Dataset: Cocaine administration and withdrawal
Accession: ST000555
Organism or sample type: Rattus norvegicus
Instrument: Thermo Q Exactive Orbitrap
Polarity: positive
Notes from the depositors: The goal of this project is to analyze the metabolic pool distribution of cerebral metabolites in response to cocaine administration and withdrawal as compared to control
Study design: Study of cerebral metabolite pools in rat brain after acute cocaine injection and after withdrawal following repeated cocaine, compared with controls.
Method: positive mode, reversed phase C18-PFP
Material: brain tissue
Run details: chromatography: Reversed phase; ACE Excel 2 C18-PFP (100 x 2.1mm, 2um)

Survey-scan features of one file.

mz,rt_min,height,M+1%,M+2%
409.1,6.04,8.1e4,-,-
641.4,6.04,4.5e4,-,-
262.2,6.04,4.3e4,-,-
276.9,6.04,3.8e4,-,-
371.1,6.04,3.6e4,-,-
579.2,6.04,3.3e4,-,-
540.1,6.04,3.3e4,-,-
306.9,6.04,3.0e4,-,-
664.7,6.04,3.0e4,-,-
322.9,6.04,2.9e4,-,-
300.7,6.05,8.0e4,-,-
697.3,6.05,3.1e4,-,-
614.3,6.05,2.9e4,-,-
592.4,6.05,3.1e4,-,-
200.1,6.06,6.7e4,-,-
281.3,6.06,3.1e4,-,-
568.6,6.07,4.5e4,-,-
662.8,6.07,4.4e4,-,-
564.6,6.07,4.4e4,-,-
605.5,6.07,4.2e4,-,-
682.4,6.07,3.4e4,-,-
416.0,6.07,2.7e4,-,-
686.3,6.08,6.0e4,-,-
756.3,6.08,2.8e4,73,-
610.3,6.08,9.1e4,-,-
690.1,6.08,9.0e4,59,-
792.4,6.08,8.5e4,58,-
642.2,6.08,6.8e4,51,-
414.1,6.08,6.6e4,-,-
687.3,6.08,4.9e4,-,-
689.3,6.08,4.2e4,-,-
591.2,6.08,3.8e4,-,-
694.6,6.08,3.5e4,-,-
654.2,6.08,3.3e4,-,-
804.5,6.08,3.3e4,-,-
641.1,6.08,3.3e4,-,-
912.2,6.08,3.2e4,-,-
484.1,6.08,3.0e4,-,-
612.3,6.09,9.3e4,46,-
414.9,6.09,6.1e4,-,-
